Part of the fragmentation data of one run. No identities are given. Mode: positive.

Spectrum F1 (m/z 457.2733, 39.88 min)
(133.077,10)
(173.119,11)
(174.113,10)
(181.097,26)
(195.077,10)
(232.130,11)
(253.133,11)
(281.062,11)
(297.151,10)
(303.188,11)
(313.140,11)
(314.100,11)
(322.003,10)
(325.223,11)
(342.164,10)
(375.170,11)
(376.304,14)
(378.680,12)
(386.207,10)
(390.251,11)
(393.277,12)
(413.287,13)
(416.273,11)
(454.159,15)
(455.284,14)
(455.325,23)
(455.358,17)
(457.272,100)

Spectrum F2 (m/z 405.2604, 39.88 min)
(48.935,9)
(136.063,10)
(171.110,9)
(184.072,27)
(201.148,16)
(203.134,8)
(221.136,9)
(222.125,13)
(226.220,10)
(261.206,10)
(269.010,10)
(281.062,10)
(304.124,8)
(304.232,9)
(305.263,12)
(310.316,10)
(314.266,9)
(318.206,8)
(337.295,9)
(345.238,19)
(362.262,13)
(399.340,9)
(402.297,19)
(402.750,12)
(403.165,10)
(403.226,13)
(403.280,44)
(405.259,100)

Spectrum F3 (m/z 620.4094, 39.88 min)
(158.978,20)
(190.125,24)
(197.113,20)
(226.959,21)
(252.729,24)
(268.166,22)
(287.838,23)
(302.161,23)
(347.141,22)
(349.217,24)
(381.336,22)
(485.314,27)
(487.273,20)
(531.363,20)
(553.327,22)
(560.385,20)
(588.509,20)
(590.431,23)
(591.746,21)
(605.438,20)
(607.251,23)
(617.332,24)
(617.383,21)
(617.422,34)
(617.510,24)
(617.706,26)
(618.391,28)
(620.406,100)

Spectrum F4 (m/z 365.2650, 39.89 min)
(147.028,20)
(160.071,18)
(176.073,21)
(188.074,23)
(193.129,20)
(226.953,19)
(229.878,21)
(244.132,34)
(247.144,20)
(261.145,24)
(263.238,19)
(279.225,20)
(300.886,24)
(302.095,18)
(309.958,20)
(317.130,36)
(319.146,20)
(320.118,18)
(322.149,19)
(335.131,20)
(345.165,21)
(345.202,19)
(346.156,19)
(348.139,28)
(363.173,88)
(363.277,42)
(363.303,20)
(365.265,100)

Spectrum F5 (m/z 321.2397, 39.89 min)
(108.096,17)
(143.088,16)
(147.118,22)
(179.137,14)
(187.149,19)
(188.155,26)
(205.163,25)
(217.138,12)
(241.199,23)
(250.146,15)
(259.124,13)
(276.152,21)
(277.214,29)
(281.189,18)
(299.040,19)
(300.190,15)
(305.127,9)
(319.147,18)
(319.230,39)
(319.271,34)
(321.241,100)

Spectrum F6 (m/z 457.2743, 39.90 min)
(127.024,10)
(133.070,15)
(161.132,13)
(173.974,13)
(234.153,15)
(257.073,12)
(261.084,15)
(266.060,14)
(299.267,13)
(310.154,10)
(310.186,14)
(313.178,11)
(343.220,12)
(345.246,14)
(350.041,13)
(366.834,14)
(372.459,11)
(373.719,11)
(391.278,21)
(414.173,12)
(416.265,11)
(431.398,13)
(437.230,10)
(438.278,11)
(443.336,12)
(455.281,13)
(455.331,25)
(457.272,100)

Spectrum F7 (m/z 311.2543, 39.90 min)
(114.992,18)
(132.156,14)
(149.132,20)
(163.127,17)
(166.873,10)
(172.134,8)
(195.177,18)
(208.205,16)
(211.067,20)
(227.091,22)
(245.057,11)
(255.236,23)
(271.135,19)
(290.110,17)
(293.286,17)
(294.292,14)
(299.126,18)
(303.192,13)
(308.266,14)
(309.127,17)
(309.251,16)
(311.256,100)

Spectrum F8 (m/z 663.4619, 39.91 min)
(184.073,12)
(185.118,11)
(238.148,11)
(240.751,12)
(247.157,18)
(257.130,10)
(280.729,11)
(281.202,12)
(295.197,10)
(320.250,11)
(345.240,16)
(350.283,16)
(375.251,10)
(383.148,12)
(439.196,22)
(441.536,12)
(463.305,10)
(496.284,11)
(503.374,18)
(526.318,10)
(610.063,10)
(634.427,10)
(659.422,10)
(660.463,23)
(660.522,26)
(661.478,70)
(661.537,13)
(663.461,100)

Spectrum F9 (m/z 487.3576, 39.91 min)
(158.960,14)
(181.989,14)
(197.085,16)
(202.021,15)
(209.142,12)
(222.986,13)
(227.055,11)
(254.236,11)
(261.052,14)
(269.004,13)
(285.054,11)
(294.254,13)
(311.255,11)
(344.113,11)
(346.256,12)
(349.210,27)
(350.205,14)
(352.285,13)
(389.234,12)
(398.867,15)
(441.361,17)
(442.319,12)
(449.264,13)
(458.257,12)
(467.235,12)
(484.366,12)
(485.332,35)
(487.360,100)

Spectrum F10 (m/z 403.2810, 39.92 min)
(105.070,8)
(124.031,11)
(184.077,12)
(203.956,10)
(204.135,10)
(219.074,12)
(221.068,6)
(241.146,11)
(248.114,6)
(261.029,8)
(262.206,8)
(265.959,7)
(266.956,7)
(276.132,9)
(286.217,6)
(329.137,15)
(334.281,11)
(338.967,12)
(345.241,8)
(346.252,9)
(383.273,11)
(384.192,11)
(389.210,8)
(400.319,11)
(400.386,14)
(401.142,7)
(401.300,11)
(403.280,100)

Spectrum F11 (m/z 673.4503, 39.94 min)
(125.850,14)
(184.066,15)
(199.137,13)
(229.143,15)
(239.161,18)
(309.223,13)
(324.202,13)
(345.243,24)
(349.209,28)
(351.210,17)
(365.164,14)
(371.254,13)
(372.828,15)
(392.241,15)
(517.368,13)
(539.754,14)
(550.112,20)
(562.336,13)
(613.481,13)
(669.505,13)
(670.457,13)
(670.486,19)
(670.603,14)
(671.428,16)
(671.516,13)
(671.585,15)
(671.683,19)
(673.453,100)

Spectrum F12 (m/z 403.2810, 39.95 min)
(138.061,12)
(184.072,12)
(187.147,10)
(204.147,17)
(219.071,11)
(220.076,9)
(228.145,13)
(260.201,13)
(263.158,16)
(264.270,13)
(265.962,14)
(274.113,11)
(283.267,13)
(303.137,9)
(332.197,16)
(333.209,13)
(340.359,12)
(362.910,9)
(378.332,10)
(385.000,13)
(387.216,12)
(398.339,12)
(400.171,11)
(400.267,10)
(401.270,9)
(401.312,28)
(401.342,15)
(403.281,100)

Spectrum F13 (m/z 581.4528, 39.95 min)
(218.171,29)
(225.049,25)
(249.149,23)
(254.084,39)
(269.134,21)
(270.245,22)
(273.153,23)
(279.221,23)
(301.212,100)
(303.272,40)
(304.240,23)
(309.146,24)
(309.195,22)
(309.281,49)
(335.224,28)
(348.265,32)
(413.182,23)
(448.253,24)
(511.427,22)
(518.373,26)
(550.402,27)
(562.530,23)
(567.390,22)
(577.857,29)
(577.899,21)
(579.368,35)
(579.454,34)
(581.454,45)

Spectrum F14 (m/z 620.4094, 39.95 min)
(225.046,20)
(228.151,17)
(293.055,20)
(319.186,24)
(343.195,20)
(348.837,18)
(349.212,22)
(359.033,17)
(390.228,18)
(399.265,18)
(417.458,17)
(475.391,18)
(485.045,19)
(485.190,54)
(537.345,18)
(565.312,19)
(576.322,19)
(587.641,18)
(600.443,18)
(601.450,18)
(616.495,19)
(617.452,22)
(617.582,19)
(618.415,37)
(618.451,21)
(618.522,18)
(618.576,19)
(620.412,100)

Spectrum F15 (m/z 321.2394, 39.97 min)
(95.052,11)
(102.956,2)
(133.070,13)
(139.114,14)
(142.083,14)
(211.224,19)
(215.016,17)
(234.083,11)
(237.222,18)
(259.207,8)
(277.221,27)
(279.228,11)
(288.220,11)
(302.251,6)
(305.190,16)
(319.151,7)
(319.190,9)
(319.217,23)
(319.245,19)
(319.270,16)
(321.242,100)

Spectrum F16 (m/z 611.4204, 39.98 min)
(100.110,17)
(168.005,23)
(220.215,25)
(231.165,29)
(248.115,21)
(283.194,31)
(290.022,27)
(296.168,20)
(302.244,17)
(310.176,17)
(317.140,19)
(318.189,25)
(335.191,17)
(349.171,19)
(361.279,20)
(377.254,17)
(437.280,20)
(465.354,19)
(519.633,25)
(543.352,22)
(544.423,18)
(545.374,19)
(594.425,19)
(609.338,100)
(609.395,57)
(609.497,44)
(609.592,18)
(611.418,57)

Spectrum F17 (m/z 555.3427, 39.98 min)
(100.962,25)
(125.099,26)
(158.960,22)
(175.156,29)
(259.070,26)
(261.184,22)
(270.160,23)
(270.288,24)
(273.022,24)
(299.192,26)
(338.166,25)
(349.214,79)
(350.215,24)
(364.401,22)
(385.207,24)
(453.270,24)
(485.194,28)
(500.591,31)
(512.183,24)
(532.350,39)
(536.364,24)
(539.274,27)
(551.663,46)
(552.413,23)
(553.290,26)
(553.386,48)
(553.631,28)
(555.345,100)

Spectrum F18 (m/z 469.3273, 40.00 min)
(121.100,25)
(139.142,34)
(147.123,29)
(162.050,36)
(190.092,27)
(190.122,47)
(192.132,25)
(239.143,30)
(250.108,28)
(261.155,34)
(270.150,26)
(282.191,29)
(283.190,29)
(294.326,25)
(371.181,26)
(396.222,37)
(404.284,27)
(425.515,26)
(431.320,25)
(454.388,25)
(455.254,31)
(466.300,34)
(466.819,26)
(467.291,61)
(467.319,46)
(467.372,25)
(467.778,28)
(469.333,100)

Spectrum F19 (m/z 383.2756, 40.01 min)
(119.047,37)
(123.098,35)
(134.043,43)
(141.066,24)
(165.089,40)
(175.109,47)
(186.096,22)
(206.184,32)
(211.091,28)
(217.168,28)
(222.146,37)
(230.938,42)
(234.881,37)
(253.175,32)
(286.036,26)
(311.052,29)
(317.249,30)
(318.139,25)
(340.235,21)
(352.830,38)
(368.257,28)
(371.968,18)
(377.688,14)
(380.300,30)
(381.244,92)
(381.290,29)
(381.317,29)
(383.277,100)

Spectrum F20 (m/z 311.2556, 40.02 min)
(91.006,5)
(97.982,5)
(107.081,5)
(149.107,7)
(149.954,4)
(155.087,7)
(155.139,5)
(161.096,4)
(164.985,5)
(166.139,5)
(177.051,4)
(185.971,5)
(203.134,4)
(251.160,5)
(253.928,4)
(259.146,5)
(270.095,5)
(271.142,5)
(280.133,4)
(288.726,5)
(294.224,4)
(298.133,4)
(299.140,4)
(306.317,5)
(309.133,14)
(309.199,4)
(309.230,5)
(311.257,100)

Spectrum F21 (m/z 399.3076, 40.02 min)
(88.891,16)
(105.074,14)
(126.948,16)
(139.925,13)
(140.073,18)
(153.014,14)
(188.112,17)
(196.039,17)
(197.881,19)
(207.064,13)
(217.047,16)
(217.147,16)
(219.066,51)
(220.070,13)
(221.074,18)
(273.113,13)
(274.110,24)
(274.769,14)
(275.128,45)
(277.026,15)
(296.295,16)
(311.115,16)
(329.249,13)
(358.152,17)
(361.245,13)
(368.230,13)
(397.338,18)
(399.308,100)

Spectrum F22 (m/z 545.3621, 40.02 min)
(132.086,15)
(135.085,20)
(141.085,15)
(145.101,14)
(175.133,19)
(188.030,15)
(204.100,15)
(216.108,15)
(263.094,20)
(265.256,15)
(279.089,15)
(313.259,16)
(317.097,16)
(328.236,15)
(333.213,23)
(354.225,15)
(364.925,20)
(369.276,15)
(415.210,18)
(421.214,14)
(475.242,25)
(486.369,18)
(493.262,17)
(495.301,15)
(521.243,14)
(530.365,15)
(543.354,42)
(545.365,100)

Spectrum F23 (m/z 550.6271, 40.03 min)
(142.952,36)
(152.107,33)
(261.184,35)
(262.300,33)
(264.262,28)
(276.116,30)
(286.177,64)
(299.199,49)
(299.370,40)
(349.215,47)
(378.266,32)
(389.336,28)
(391.197,33)
(419.212,35)
(422.255,39)
(447.213,34)
(485.185,35)
(509.311,32)
(512.440,33)
(521.260,64)
(522.279,33)
(543.161,38)
(547.988,29)
(548.314,39)
(548.383,41)
(548.500,32)
(548.570,34)
(550.626,100)

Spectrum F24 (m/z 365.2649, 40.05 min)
(55.081,10)
(77.009,7)
(105.070,8)
(122.061,8)
(147.118,8)
(149.139,11)
(181.158,10)
(182.067,9)
(198.091,9)
(212.118,9)
(235.091,8)
(238.157,8)
(251.119,9)
(282.134,8)
(285.216,12)
(299.193,17)
(300.200,10)
(307.373,7)
(310.761,7)
(316.860,7)
(317.143,9)
(320.147,8)
(320.317,10)
(327.224,9)
(338.213,9)
(345.213,9)
(362.202,8)
(365.264,100)

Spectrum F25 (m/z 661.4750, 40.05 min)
(135.113,9)
(161.134,9)
(203.074,9)
(209.090,12)
(228.821,10)
(321.243,13)
(353.369,9)
(377.204,11)
(378.282,11)
(388.211,11)
(465.332,14)
(467.295,9)
(495.264,10)
(518.332,10)
(552.364,12)
(576.376,9)
(607.389,11)
(644.572,15)
(644.607,15)
(657.487,12)
(658.402,15)
(658.457,19)
(658.519,25)
(659.416,31)
(659.436,14)
(659.444,15)
(659.519,93)
(661.479,100)

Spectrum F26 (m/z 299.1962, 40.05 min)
(121.103,18)
(139.077,19)
(146.903,19)
(148.974,18)
(162.093,19)
(181.158,13)
(185.120,19)
(188.104,21)
(188.126,18)
(198.097,12)
(204.045,15)
(215.124,17)
(226.106,18)
(226.166,21)
(228.142,13)
(230.147,20)
(237.222,13)
(239.156,18)
(241.140,20)
(242.167,19)
(255.160,19)
(256.181,17)
(280.070,13)
(284.135,13)
(289.054,13)
(297.194,18)
(297.240,17)
(299.195,100)

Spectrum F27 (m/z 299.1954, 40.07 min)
(108.088,17)
(137.081,12)
(158.099,22)
(171.118,23)
(179.145,19)
(219.209,27)
(220.212,18)
(221.867,17)
(228.156,6)
(238.894,12)
(240.138,19)
(242.144,20)
(243.157,16)
(246.232,11)
(272.300,33)
(282.117,18)
(282.277,16)
(283.117,22)
(297.148,18)
(297.196,13)
(297.231,36)
(299.198,100)

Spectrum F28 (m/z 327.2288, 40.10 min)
(109.100,20)
(114.111,13)
(115.075,30)
(123.118,28)
(150.981,23)
(155.137,23)
(160.118,21)
(173.133,24)
(187.060,34)
(202.126,30)
(217.153,26)
(227.118,21)
(230.101,24)
(239.870,13)
(267.265,18)
(268.270,14)
(272.292,26)
(273.265,13)
(284.142,25)
(300.183,23)
(309.279,33)
(312.133,21)
(312.284,20)
(325.112,25)
(325.173,28)
(325.224,28)
(325.272,36)
(327.227,100)

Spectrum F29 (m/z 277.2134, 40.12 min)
(49.897,17)
(51.901,20)
(101.020,15)
(123.050,20)
(131.086,18)
(144.134,10)
(150.057,19)
(151.067,47)
(151.967,21)
(160.204,23)
(166.083,15)
(169.968,19)
(169.986,14)
(171.973,10)
(174.134,23)
(179.966,22)
(209.214,18)
(211.198,17)
(212.014,27)
(250.240,4)
(256.069,11)
(262.136,13)
(263.142,17)
(263.242,18)
(275.096,11)
(275.161,19)
(277.215,100)

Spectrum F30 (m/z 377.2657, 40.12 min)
(122.057,9)
(140.962,8)
(195.099,5)
(222.054,9)
(249.263,9)
(259.214,6)
(266.157,10)
(274.061,7)
(277.211,6)
(289.010,8)
(311.267,7)
(312.320,8)
(315.194,5)
(332.277,8)
(335.239,7)
(347.130,6)
(353.245,5)
(355.248,7)
(357.305,8)
(357.813,7)
(360.168,5)
(371.857,8)
(374.266,6)
(374.301,10)
(374.874,7)
(375.226,62)
(375.304,12)
(377.268,100)

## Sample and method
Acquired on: maXis
Run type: medium control
Material: plant feed
Dose: 10 mg per 100 uL
Project: Autism MIA mouse model 20140808
